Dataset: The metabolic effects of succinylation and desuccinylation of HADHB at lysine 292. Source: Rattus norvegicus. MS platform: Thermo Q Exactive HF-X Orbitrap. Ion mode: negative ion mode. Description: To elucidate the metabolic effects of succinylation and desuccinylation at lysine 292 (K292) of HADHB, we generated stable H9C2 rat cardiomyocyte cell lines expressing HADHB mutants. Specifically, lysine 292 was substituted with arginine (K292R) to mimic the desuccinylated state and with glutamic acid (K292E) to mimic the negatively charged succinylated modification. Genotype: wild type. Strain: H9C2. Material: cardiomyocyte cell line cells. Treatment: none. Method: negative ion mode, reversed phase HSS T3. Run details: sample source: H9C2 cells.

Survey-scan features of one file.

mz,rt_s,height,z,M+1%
304.0467,91,1.8e6,-,-
484.0246,91,1.6e6,-,-
442.0529,91,1.2e6,-,-
141.0092,91,1.0e6,-,-
217.1189,92,7.1e6,-,-
135.0433,92,6.4e6,-,-
142.0194,92,2.2e6,-,-
386.0381,92,2.0e6,-,-
81.5265,92,1.7e6,-,-
178.9630,92,1.4e6,-,-
348.0910,92,1.3e6,-,-
378.0799,92,1.2e6,-,-
76.0149,92,1.2e6,-,-
76.0171,92,1.0e6,-,-
96.9783,92,8.6e5,-,-
107.0353,93,3.5e6,-,-
312.0943,93,2.6e6,-,-
436.0802,93,1.9e6,-,-
92.0242,93,1.7e6,-,-
354.1045,93,1.6e6,-,-
569.1606,93,1.3e6,-,-
305.0223,93,1.2e6,-,-
355.1365,93,9.4e5,-,-
431.1312,93,7.8e5,-,-
504.1904,94,1.6e6,-,-
141.0229,94,1.1e6,-,-
98.9630,94,6.5e5,-,-
229.2137,94,1.5e6,-,-
129.0909,94,1.1e6,-,-
151.0419,95,2.6e6,-,-
247.1117,95,2.2e6,-,-
342.1044,95,1.5e6,-,-
131.0704,95,8.5e5,-,-
258.1457,96,6.7e6,-,-
357.1241,96,2.1e6,-,-
244.1303,96,1.9e6,-,-
434.8621,96,9.0e5,-,-
168.9899,96,7.8e5,-,-
252.4901,97,1.3e6,-,-
100.0030,97,1.3e6,-,-
633.1294,97,1.1e6,-,-
328.0583,97,7.9e5,-,-
124.0393,97,8.3e5,-,-
424.9756,97,7.7e5,-,-
216.0876,97,7.4e5,-,-
281.9856,97,7.3e5,-,-
604.0698,97,6.8e5,-,-
181.0504,97,6.1e5,-,-
197.1173,97,5.3e5,-,-
85.0032,98,1.3e6,-,-
277.0328,98,9.7e5,-,-
116.0657,98,8.8e5,-,-
97.0397,98,7.4e5,-,-
147.0290,98,6.2e5,-,-
270.8450,99,1.2e6,-,-
279.0390,99,6.9e5,-,-
154.9185,100,1.3e6,-,-
89.0428,100,9.9e5,-,-
152.0342,100,7.5e5,-,-
155.0705,100,7.0e5,-,-
156.0656,100,6.0e5,-,-
366.0322,100,1.4e6,-,-
99.0439,101,6.6e5,-,-
86.0236,102,1.2e6,-,-
89.9948,102,1.1e6,-,-
117.9275,103,1.3e6,-,-
529.0459,103,1.1e6,-,-
154.0611,103,1.0e6,-,-
185.1542,103,9.9e5,-,-
399.9455,103,8.0e5,-,-
247.0782,103,2.6e6,-,-
403.9907,103,2.4e6,-,-
367.1057,103,1.4e6,-,-
286.0695,103,1.3e6,-,-
293.1132,103,1.2e6,-,-
187.1074,104,3.2e6,-,-
276.0852,104,2.4e6,-,-
148.0476,104,2.3e6,-,-
164.0962,104,1.7e6,-,-
197.0559,104,1.6e6,-,-
310.1153,104,9.7e5,-,-
97.0285,104,8.2e5,-,-
225.0870,104,6.9e5,-,-
98.0237,105,6.4e6,-,-
329.0848,105,2.4e6,-,-
433.1349,105,2.2e6,-,-
358.1004,105,1.8e6,-,-
340.0885,105,1.7e6,-,-
102.0186,105,1.6e6,-,-
312.0490,105,1.3e6,-,-
142.0500,105,1.3e6,-,-
95.0240,105,1.2e6,-,-
248.1138,105,1.1e6,-,-
164.6232,105,1.1e6,-,-
272.8418,105,1.1e6,-,-
467.0488,105,9.2e5,-,-
461.9488,105,7.9e5,-,-
158.0811,105,7.0e5,-,-
433.0404,105,6.6e5,-,-
214.0710,105,6.3e6,-,-
231.1342,105,6.2e6,-,-
196.0603,105,5.4e6,-,-
131.0338,105,4.4e6,-,-
198.0766,105,2.8e6,-,-
401.1323,105,1.0e6,-,-
596.1553,105,9.6e5,-,-
237.1032,105,8.2e5,-,-
115.0025,105,8.1e5,-,-
136.0759,105,7.0e5,-,-
200.0469,106,6.8e6,1,15
538.1914,106,4.9e6,1,36
471.0889,106,4.0e6,1,27
344.1334,106,2.4e6,-,-
411.0868,106,1.2e6,-,-
361.4854,106,1.0e6,-,-
152.0703,106,1.0e6,-,-
279.0393,106,9.9e5,-,-
481.9765,106,8.9e5,-,-
725.2519,106,8.5e5,-,-
312.0943,106,8.5e5,-,-
272.0308,106,8.4e5,-,-
409.0894,107,3.7e6,-,-
341.9885,107,3.3e6,-,-
279.9880,107,1.8e6,-,-
485.1992,107,1.2e6,-,-
162.0548,107,1.0e6,-,-
300.0036,107,8.6e5,-,-
118.0651,108,1.7e6,-,-
181.0694,108,1.5e6,-,-
343.9862,108,1.3e6,-,-
119.0490,108,1.2e6,-,-
96.0080,108,1.1e6,-,-
596.1475,108,1.1e6,-,-
78.9607,108,1.0e6,-,-
238.0033,108,1.0e6,-,-
406.1607,109,3.4e6,1,24
295.0504,109,2.1e6,-,-
350.1081,109,1.4e6,-,-
353.1376,109,1.4e6,-,-
723.9746,109,1.2e6,-,-
281.9860,109,1.2e6,-,-
218.0926,109,1.2e6,-,-
317.0991,109,1.1e6,-,-
194.9364,109,7.8e5,-,-
418.1050,109,7.4e5,-,-
293.0539,109,3.8e6,-,-
125.0344,110,2.9e6,-,-
235.0724,110,1.1e6,-,-
331.1135,110,1.1e6,-,-
124.9998,110,5.4e5,-,-
147.0112,111,5.7e6,-,-
185.0556,111,4.1e6,-,-
99.0078,111,3.1e6,-,-
154.9185,111,1.2e6,-,-
304.0325,111,1.0e6,-,-
259.0217,111,8.2e5,-,-
225.0873,111,7.7e5,-,-
172.1416,111,7.4e5,-,-
154.9346,111,7.1e5,-,-
241.0818,112,6.5e6,-,-
231.0439,112,6.4e6,1,12
384.1497,112,1.1e6,-,-
149.0455,112,9.0e5,-,-
187.0003,112,8.2e5,-,-
94.9893,112,7.3e5,-,-
133.0129,112,6.9e5,-,-
328.1140,112,6.5e5,-,-
190.0500,112,6.2e5,-,-
175.0601,112,5.6e5,-,-
301.1030,112,3.4e6,-,-
289.0037,112,8.3e5,-,-
267.0919,113,9.1e5,-,-
155.0454,113,7.1e5,-,-
259.9720,113,6.8e5,-,-
410.0794,113,6.2e5,-,-
386.0357,113,5.3e5,-,-
165.0181,114,1.4e6,-,-
236.0918,114,1.0e6,-,-
281.1121,114,8.4e5,-,-
89.0426,114,7.9e5,-,-
197.1178,114,7.0e5,-,-
219.0762,114,1.0e6,-,-
150.8858,114,7.4e5,-,-
137.0716,114,6.9e5,-,-
157.0131,114,5.4e5,-,-
259.1300,115,5.9e6,-,-
89.0167,115,1.1e6,-,-
506.9909,115,1.1e6,-,-
420.1447,115,8.4e5,-,-
199.0585,115,7.7e5,-,-
92.0242,115,7.6e5,-,-
139.0391,115,6.2e5,-,-
175.0136,115,5.5e5,-,-
547.9576,116,1.2e6,-,-
282.9563,116,7.2e5,-,-
198.9747,116,5.6e5,-,-
83.0240,117,6.6e6,-,-
265.0945,117,3.1e6,-,-
394.0736,117,2.1e6,-,-
97.0396,117,9.8e5,-,-
99.0189,117,6.2e5,-,-
152.0013,117,5.5e5,-,-
169.0500,118,6.1e5,-,-
506.0911,118,1.3e6,-,-
110.0346,118,6.2e5,-,-
183.0040,118,5.4e5,-,-
194.9876,118,5.1e5,-,-
169.0859,119,9.2e5,-,-
382.1026,119,8.7e5,-,-
173.0449,119,5.5e5,-,-
505.9879,120,6.4e6,-,-
232.0643,120,2.0e6,-,-
249.0624,120,1.7e6,-,-
352.0633,120,1.4e6,-,-
164.8351,120,7.0e5,-,-
355.0826,120,6.8e5,-,-
332.0949,120,5.8e5,-,-
283.4540,121,2.1e6,-,-
144.1018,121,1.9e6,-,-
261.0546,121,1.0e6,-,-
110.0236,121,7.4e5,-,-
76.2379,121,6.5e5,-,-
82.0285,121,6.2e5,-,-
119.9458,121,6.0e5,-,-
213.1855,121,5.3e5,-,-
405.1651,121,4.2e6,-,-
708.1252,121,2.6e6,-,-
265.0813,121,1.8e6,-,-
334.0203,121,1.2e6,-,-
558.9007,121,1.0e6,-,-
460.1984,121,9.4e5,-,-
398.0162,121,8.4e5,-,-
336.0174,121,8.3e5,-,-
260.1328,121,7.7e5,-,-
463.1220,121,7.2e5,-,-
88.9869,121,7.1e5,-,-
126.0184,121,6.2e5,-,-
113.0596,121,5.9e5,-,-
437.2133,122,6.7e6,1,27
251.1025,122,3.1e6,1,20
357.0874,122,2.2e6,-,-
154.0861,122,2.2e6,-,-
396.0207,122,1.9e6,-,-
343.0668,122,1.5e6,-,-
330.1162,122,1.2e6,-,-
236.9308,122,6.1e5,-,-
97.0648,122,5.3e5,-,-
245.1139,123,3.9e6,-,-
527.9699,123,1.4e6,-,-
305.0224,123,1.3e6,-,-
267.0956,123,8.2e5,-,-
116.0657,123,6.1e5,-,-
216.0873,123,6.1e5,-,-
278.0579,123,4.5e6,-,-
218.0840,123,2.4e6,-,-
292.1295,123,1.6e6,-,-
278.1138,123,1.6e6,-,-
458.0198,123,1.6e6,-,-
215.9815,123,1.2e6,-,-
358.0646,123,7.3e5,-,-
199.0968,123,6.1e5,-,-
147.0847,123,5.7e5,-,-
459.1951,124,3.3e6,-,-
282.0478,124,1.5e6,-,-
436.0375,124,1.1e6,-,-
121.0385,124,6.1e5,-,-
374.0403,124,5.3e5,-,-
127.0137,124,5.2e5,-,-
260.9757,125,1.1e6,-,-
240.0842,125,9.5e5,-,-
382.1087,125,9.5e5,-,-
554.1370,125,6.2e5,-,-
322.0882,125,6.1e5,-,-
204.0692,125,5.2e5,-,-
178.9721,126,6.9e6,-,-
252.4901,126,1.6e6,-,-
198.1064,126,1.0e6,-,-
116.9712,127,6.6e6,-,-
223.0184,127,3.2e6,-,-
308.9570,127,1.4e6,-,-
155.0008,127,8.5e5,-,-
316.1501,127,7.9e5,-,-
242.0794,127,7.7e5,-,-
208.9301,127,6.0e5,-,-
221.0930,127,2.8e6,1,16
270.0882,127,7.8e5,-,-
535.8716,127,6.2e5,-,-
261.9608,127,5.3e5,-,-
118.9682,128,2.4e6,-,-
572.1460,128,6.9e5,-,-
198.9747,128,6.7e5,-,-
177.0398,128,6.6e5,-,-
514.2123,129,5.7e6,2,50
276.8835,129,5.3e5,-,-
265.1186,130,3.8e6,1,16
197.0484,130,5.1e6,-,-
180.0153,130,2.3e6,-,-
132.0477,130,1.6e6,-,-
330.1664,130,9.6e5,-,-
214.8835,130,7.2e5,-,-
113.0595,130,6.5e5,-,-
134.8643,130,6.4e5,-,-
298.1770,130,5.5e5,-,-
235.1085,131,4.4e6,1,16
184.0608,131,6.6e5,-,-
390.1343,132,2.3e6,-,-
524.9290,132,1.0e6,-,-
470.1406,132,8.7e5,-,-
343.0432,132,6.5e5,-,-
147.0293,132,6.5e5,-,-
189.0761,132,6.5e5,-,-
155.0340,132,5.5e5,-,-
258.0435,132,1.2e6,-,-
479.1967,132,1.1e6,-,-
372.1203,132,7.7e5,-,-
410.0727,132,6.2e5,-,-
348.0746,132,6.0e5,-,-
253.1551,132,5.7e5,-,-
367.0870,133,9.5e5,-,-
320.1270,133,8.6e5,-,-
181.0334,133,7.7e5,-,-
199.0186,133,5.2e5,-,-
230.0954,134,1.7e6,-,-
80.9641,134,1.2e6,-,-
180.0412,134,1.2e6,-,-
250.1440,134,8.5e5,-,-
302.1349,134,7.6e5,-,-
229.0112,134,7.5e5,-,-
440.1303,134,7.1e5,-,-
201.0763,134,5.9e5,-,-
328.0728,135,7.0e6,1,12
417.2344,135,4.8e6,1,22
478.6947,135,1.9e6,-,-
554.1440,135,1.4e6,-,-
78.9610,135,9.1e5,-,-
472.1559,135,6.2e5,-,-
494.1401,135,5.7e5,-,-
306.0931,135,6.1e6,1,13
439.2157,135,5.3e6,1,24
121.0807,135,5.0e6,-,-
120.0743,135,4.8e6,-,-
146.0903,135,2.2e6,-,-
492.1416,135,2.2e6,-,-
386.0317,135,1.7e6,-,-
365.1345,135,1.3e6,-,-
106.9796,135,1.1e6,-,-
214.0474,135,1.1e6,-,-
665.2854,135,1.1e6,-,-
265.0659,135,9.1e5,-,-
497.1737,135,9.0e5,-,-
154.9182,135,7.0e5,-,-
293.1505,136,4.3e6,-,-
190.0175,136,2.9e6,-,-
380.9984,136,2.4e6,-,-
219.0761,136,1.8e6,-,-
660.2574,136,1.8e6,-,-
127.0326,136,1.4e6,-,-
235.0724,136,1.4e6,-,-
433.1800,136,1.3e6,-,-
277.0145,136,1.2e6,-,-
336.0749,136,1.2e6,-,-
186.0554,136,9.3e5,-,-
108.9009,136,8.8e5,-,-
246.0435,136,8.5e5,-,-
141.0548,136,7.2e5,-,-
206.1005,136,7.1e5,-,-
79.9563,136,7.0e5,-,-
142.0648,137,6.2e6,-,-
293.1131,137,6.2e6,1,17
227.1399,137,4.9e6,1,23
174.0219,137,2.0e6,-,-
227.1033,137,2.0e6,-,-
442.9990,137,1.3e6,-,-
318.9987,137,1.2e6,-,-
260.0343,137,1.2e6,-,-
130.0643,137,1.1e6,-,-
411.1964,137,1.1e6,-,-
157.0765,137,1.0e6,-,-
320.9957,137,9.4e5,-,-
297.2424,137,9.3e5,-,-
154.0609,137,8.6e5,-,-
445.1276,137,8.5e5,-,-
388.1750,137,7.7e5,-,-
187.0609,137,7.7e5,-,-
382.9966,137,7.4e5,-,-
169.0500,137,6.4e5,-,-
487.1119,138,2.6e6,-,-
149.0268,138,2.1e6,-,-
549.1106,138,1.9e6,-,-
315.0959,138,1.9e6,-,-
159.0918,138,1.8e6,-,-
216.9801,138,1.7e6,-,-
655.2231,138,1.5e6,-,-
582.1934,138,1.4e6,-,-
383.1457,138,9.7e5,-,-
489.1108,138,8.9e5,-,-
217.0616,138,8.4e5,-,-
183.1018,138,7.2e5,-,-
403.9983,138,6.4e5,-,-
225.0635,138,2.3e6,-,-
